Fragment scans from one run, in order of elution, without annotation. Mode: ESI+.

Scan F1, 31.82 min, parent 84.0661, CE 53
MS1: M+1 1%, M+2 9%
56.0501/100 57.5750/33 57.5709/32

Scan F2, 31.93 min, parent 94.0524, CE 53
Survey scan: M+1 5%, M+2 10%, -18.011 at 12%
54.0345/100 87.5156/77

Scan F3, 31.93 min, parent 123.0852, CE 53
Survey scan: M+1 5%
123.0860/100 80.0497/12 55.9903/8

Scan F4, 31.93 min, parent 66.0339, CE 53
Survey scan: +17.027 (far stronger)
66.0342/100

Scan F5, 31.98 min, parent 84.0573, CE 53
56.0500/100 70.3728/27 78.6713/24 53.9518/24

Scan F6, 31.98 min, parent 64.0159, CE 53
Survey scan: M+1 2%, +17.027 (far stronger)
53.8899/100 52.6696/100

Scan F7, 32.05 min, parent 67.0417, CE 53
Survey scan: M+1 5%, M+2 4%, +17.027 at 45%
56.0912/100 63.9934/96

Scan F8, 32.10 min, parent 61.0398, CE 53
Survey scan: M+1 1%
61.0401/100 52.7595/2 51.1721/2 54.4346/2

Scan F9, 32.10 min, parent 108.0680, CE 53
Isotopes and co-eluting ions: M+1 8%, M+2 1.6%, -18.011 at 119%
75.1349/100 60.0896/98 51.4525/88 50.8249/82

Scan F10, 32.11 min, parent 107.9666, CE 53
106.0156/100 88.9699/95 76.2315/87 53.6421/86 58.8245/79

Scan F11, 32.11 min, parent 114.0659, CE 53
114.0669/100 91.9526/97

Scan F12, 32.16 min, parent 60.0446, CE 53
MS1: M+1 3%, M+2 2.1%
60.0448/100 50.1512/1

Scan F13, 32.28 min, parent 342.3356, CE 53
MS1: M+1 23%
342.3348/100 158.6857/66 73.6460/64 109.7439/63 95.4952/63 70.8133/61 60.8105/60 101.2847/58 57.0703/57 74.8496/56

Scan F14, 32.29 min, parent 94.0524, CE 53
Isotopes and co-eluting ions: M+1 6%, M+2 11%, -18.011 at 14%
91.9497/100 87.0690/76 54.0345/69

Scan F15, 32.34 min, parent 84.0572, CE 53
56.0499/100 71.4658/39 67.0555/36 60.6927/35

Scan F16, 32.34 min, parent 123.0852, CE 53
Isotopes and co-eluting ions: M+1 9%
123.0860/100 80.0497/14 96.0745/8

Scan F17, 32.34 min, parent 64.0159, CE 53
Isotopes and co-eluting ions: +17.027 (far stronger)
57.7285/100 61.7448/100 59.2329/99 60.3341/99 56.6478/88 53.8048/81 50.8593/80 53.8358/77 54.4598/76 54.2188/75 52.1495/74 56.4551/74 54.8137/73 52.5710/71

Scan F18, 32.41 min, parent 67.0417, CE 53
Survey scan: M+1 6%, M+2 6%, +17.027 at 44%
62.7611/100 59.6397/75

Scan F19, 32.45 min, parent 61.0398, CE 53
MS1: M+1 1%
61.0401/100 61.0845/3 60.0983/3

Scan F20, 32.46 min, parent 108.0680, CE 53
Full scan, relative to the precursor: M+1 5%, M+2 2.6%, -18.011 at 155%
73.4045/100 53.7776/79 102.4906/77 83.6686/75 52.4948/73

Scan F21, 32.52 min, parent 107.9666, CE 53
77.6238/100 50.8432/75 61.1079/70 62.7267/64

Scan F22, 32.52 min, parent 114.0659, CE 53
91.9504/100 98.7293/86 71.6910/84

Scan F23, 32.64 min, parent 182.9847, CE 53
121.5386/100 70.1283/89 93.0483/82 88.6090/76 77.8472/73 72.9374/72 68.2932/70 62.6035/68 50.7352/64

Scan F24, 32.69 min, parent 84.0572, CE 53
56.0502/100 59.4718/38

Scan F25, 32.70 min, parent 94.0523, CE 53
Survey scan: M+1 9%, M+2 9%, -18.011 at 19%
92.2487/100 85.2896/93 67.3313/91 84.7763/84

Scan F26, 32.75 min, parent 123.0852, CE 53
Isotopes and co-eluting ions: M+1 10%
123.0860/100 80.0497/11 63.7639/8 66.4331/7 74.5966/7 87.5139/6 104.4431/6 101.5707/6 52.2601/6 64.2091/6 66.1879/5

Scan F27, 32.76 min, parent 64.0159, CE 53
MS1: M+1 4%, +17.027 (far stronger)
62.9048/100 63.9711/99 63.9673/88

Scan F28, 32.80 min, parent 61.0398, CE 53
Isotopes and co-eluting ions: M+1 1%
61.0401/100 50.2003/2

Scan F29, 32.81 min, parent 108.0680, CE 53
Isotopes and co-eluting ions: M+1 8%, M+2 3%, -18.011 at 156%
85.4383/100 103.2278/87 68.0206/86 77.3879/83 53.2080/78

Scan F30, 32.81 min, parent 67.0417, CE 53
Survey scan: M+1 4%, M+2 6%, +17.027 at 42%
61.3800/100

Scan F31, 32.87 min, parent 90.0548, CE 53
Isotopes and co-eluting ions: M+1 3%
72.0810/100

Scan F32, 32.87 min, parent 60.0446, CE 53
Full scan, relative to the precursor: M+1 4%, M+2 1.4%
60.0448/100 60.0812/30

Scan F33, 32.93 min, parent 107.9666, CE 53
92.4888/100 85.8974/82 65.3465/80 62.1547/75 51.3777/72

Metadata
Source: Rattus norvegicus
MS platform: Thermo Q Exactive Orbitrap
Study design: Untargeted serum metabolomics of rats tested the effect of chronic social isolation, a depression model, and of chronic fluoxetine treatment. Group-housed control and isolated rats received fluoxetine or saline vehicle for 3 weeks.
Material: serum
Health: control (group housed)
Time: 3 weeks treatment
Treatment: vehicle (saline)
Sample: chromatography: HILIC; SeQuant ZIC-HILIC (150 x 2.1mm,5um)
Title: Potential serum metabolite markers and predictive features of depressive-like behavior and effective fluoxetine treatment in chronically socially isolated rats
